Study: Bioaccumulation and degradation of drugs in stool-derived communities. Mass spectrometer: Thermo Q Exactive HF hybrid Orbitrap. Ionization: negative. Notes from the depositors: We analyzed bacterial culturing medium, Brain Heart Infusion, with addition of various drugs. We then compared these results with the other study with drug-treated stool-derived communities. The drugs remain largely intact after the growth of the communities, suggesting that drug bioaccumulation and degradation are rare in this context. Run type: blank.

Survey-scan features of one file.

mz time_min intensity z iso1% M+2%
249.019 2.46 8.6e4 - - -
219.845 2.46 8.3e4 - - -
217.013 2.46 8.3e4 - - -
157.931 2.46 8.3e4 - - -
103.003 2.46 5.9e4 - - -
221.903 2.46 5.1e4 - - -
234.872 2.46 4.1e4 - - -
351.828 2.46 3.2e4 - - -
234.921 2.46 3.1e4 - - -
158.978 2.46 2.9e4 - - -
325.862 2.47 2.5e5 1 17 43
112.964 2.47 1.9e5 - - -
317.830 2.47 1.9e5 - - -
255.822 2.47 1.3e5 - - -
257.819 2.47 1.2e5 - - -
206.905 2.47 1.2e5 - - -
90.987 2.47 7.9e4 - - -
267.848 2.47 6.4e4 - - -
349.830 2.47 5.9e4 - - -
221.842 2.47 5.9e4 - - -
362.876 2.47 4.9e4 - - -
319.827 2.47 4.9e4 - - -
197.852 2.47 4.5e4 - - -
440.795 2.47 4.0e4 - - -
235.908 2.47 3.9e4 - - -
146.907 2.47 3.4e4 - - -
331.932 2.47 3.0e4 - - -
176.826 2.47 3.0e4 - - -
281.854 2.47 2.9e4 - - -
393.850 2.47 2.6e4 - - -
362.779 2.47 2.6e4 - - -
168.836 2.47 2.6e5 - - -
146.922 2.47 1.9e5 - - -
289.886 2.47 1.8e5 - - -
372.808 2.47 1.7e5 1 26 -
174.955 2.47 1.5e5 - - -
403.878 2.47 1.4e5 - - -
347.832 2.47 9.3e4 - - -
112.989 2.47 8.9e4 - - -
195.913 2.47 6.9e4 - - -
338.859 2.47 6.8e4 - - -
248.922 2.47 4.9e4 - - -
61.997 2.47 4.8e4 - - -
196.877 2.47 4.8e4 - - -
237.871 2.47 4.3e4 - - -
142.943 2.47 4.0e4 - - -
256.888 2.47 3.6e4 - - -
211.885 2.47 3.6e4 - - -
250.999 2.47 3.0e4 - - -
276.879 2.47 2.7e4 - - -
277.877 2.47 2.7e4 - - -
486.801 2.47 2.5e4 - - -
221.914 2.47 2.4e4 - - -
215.877 2.48 2.4e5 - - -
239.903 2.48 2.2e5 - - -
285.909 2.48 2.2e5 - - -
172.830 2.48 1.7e5 - - -
294.831 2.48 1.1e5 - - -
271.897 2.48 1.0e5 - - -
90.933 2.48 8.5e4 - - -
275.879 2.48 8.3e4 - - -
174.828 2.48 7.3e4 - - -
199.851 2.48 7.3e4 - - -
202.928 2.48 5.0e4 - - -
218.853 2.48 4.5e4 - - -
216.876 2.48 4.2e4 - - -
220.960 2.48 3.6e4 - - -
259.909 2.48 3.2e4 - - -
370.813 2.48 3.2e4 - - -
179.900 2.48 3.0e4 - - -
311.834 2.48 2.8e4 - - -
279.030 2.48 2.6e4 - - -
257.006 2.48 2.5e4 - - -
300.921 2.48 2.4e4 - - -
236.870 2.48 2.3e4 - - -
171.910 2.49 1.8e5 - - -
217.854 2.49 8.0e4 - - -
202.997 2.49 7.9e4 - - -
229.874 2.49 7.2e4 - - -
198.988 2.49 5.7e4 - - -
231.864 2.49 5.6e4 - - -
340.870 2.49 5.4e4 - - -
277.828 2.49 5.1e4 - - -
310.902 2.49 5.0e4 - - -
406.846 2.49 4.6e4 - - -
353.896 2.49 4.2e4 - - -
214.859 2.49 4.1e4 - - -
161.913 2.49 4.1e4 - - -
132.899 2.49 4.0e4 - - -
115.915 2.49 3.8e4 - - -
136.894 2.49 3.4e4 - - -
102.933 2.49 3.2e4 - - -
175.908 2.49 3.2e4 - - -
474.834 2.49 3.1e4 - - -
159.938 2.49 2.9e4 - - -
121.943 2.49 2.2e4 - - -
136.891 2.50 2.3e5 - - -
192.911 2.50 1.9e5 - - -
232.925 2.50 1.7e5 - - -
135.894 2.50 1.0e5 - - -
240.871 2.50 8.2e4 - - -
300.912 2.50 8.0e4 - - -
472.834 2.50 6.3e4 - - -
333.896 2.50 6.3e4 - - -
143.915 2.50 5.5e4 - - -
308.933 2.50 5.0e4 - - -
408.858 2.50 4.9e4 - - -
176.895 2.50 4.7e4 - - -
171.946 2.50 4.7e4 - - -
238.836 2.50 4.6e4 - - -
256.921 2.50 4.1e4 - - -
276.888 2.50 4.0e4 - - -
201.957 2.50 3.7e4 - - -
89.925 2.50 3.4e4 - - -
233.924 2.50 3.0e4 - - -
157.011 2.50 2.9e4 - - -
94.924 2.50 2.8e4 - - -
290.894 2.50 2.6e4 - - -
333.018 2.50 2.6e4 - - -
212.964 2.50 2.6e4 - - -
142.981 2.50 2.6e5 - - -
196.901 2.50 2.5e5 - - -
275.888 2.50 1.9e5 - - -
144.977 2.50 1.8e5 - - -
88.987 2.50 7.6e4 - - -
238.870 2.50 6.4e4 - - -
72.992 2.50 6.2e4 - - -
174.887 2.50 6.1e4 - - -
201.124 2.50 5.3e4 - - -
264.882 2.50 4.8e4 - - -
84.938 2.50 3.7e4 - - -
290.943 2.50 3.3e4 - - -
291.008 2.50 2.7e4 - - -
92.927 2.50 2.5e4 - - -
272.883 2.51 2.7e5 - - -
116.950 2.51 2.1e5 1 16 -
129.038 2.51 1.5e5 - - -
173.957 2.51 1.2e5 - - -
288.947 2.51 1.0e5 - - -
154.947 2.51 9.5e4 - - -
137.024 2.51 8.6e4 - - -
286.912 2.51 7.1e4 - - -
128.061 2.51 6.8e4 - - -
351.868 2.51 6.5e4 - - -
131.034 2.51 6.2e4 - - -
224.908 2.51 5.9e4 - - -
242.943 2.51 5.3e4 - - -
324.908 2.51 4.7e4 - - -
95.975 2.51 4.6e4 - - -
219.963 2.51 4.5e4 - - -
185.006 2.51 4.5e4 - - -
156.975 2.51 3.6e4 - - -
159.085 2.51 3.6e4 - - -
126.030 2.51 3.5e4 - - -
96.975 2.51 3.3e4 - - -
303.896 2.51 3.1e4 - - -
157.069 2.51 2.9e4 - - -
178.038 2.51 2.6e4 - - -
376.920 2.51 2.2e4 - - -
235.926 2.52 2.5e5 - - -
272.053 2.52 1.1e5 - - -
104.953 2.52 9.1e4 - - -
340.040 2.52 7.0e4 - - -
316.875 2.52 6.3e4 - - -
384.862 2.52 4.7e4 - - -
187.022 2.52 4.0e4 - - -
83.930 2.52 3.6e4 - - -
127.014 2.52 3.3e4 - - -
103.936 2.52 2.5e4 - - -
153.000 2.52 2.2e4 - - -
264.935 2.53 1.3e5 - - -
238.932 2.53 1.2e5 - - -
255.880 2.53 1.0e5 - - -
408.028 2.53 7.3e4 - - -
375.878 2.53 5.7e4 - - -
476.015 2.53 5.1e4 - - -
390.902 2.53 4.2e4 - - -
240.929 2.53 3.9e4 - - -
124.121 2.53 3.6e4 - - -
376.904 2.53 3.3e4 - - -
75.008 2.53 1.8e5 - - -
306.919 2.53 1.3e5 - - -
468.897 2.53 1.0e5 - - -
374.907 2.53 9.4e4 - - -
133.923 2.53 8.3e4 - - -
240.945 2.53 6.0e4 - - -
308.916 2.53 4.8e4 - - -
443.865 2.53 4.6e4 - - -
130.928 2.53 3.2e4 - - -
378.918 2.53 3.0e4 - - -
117.918 2.54 2.6e5 - - -
320.891 2.54 2.4e5 1 14 -
252.903 2.54 2.1e5 - - -
462.878 2.54 1.8e5 - - -
478.848 2.54 1.5e5 - - -
332.922 2.54 1.2e5 - - -
598.854 2.54 1.1e5 - - -
128.928 2.54 1.1e5 - - -
274.885 2.54 1.1e5 - - -
330.899 2.54 9.4e4 - - -
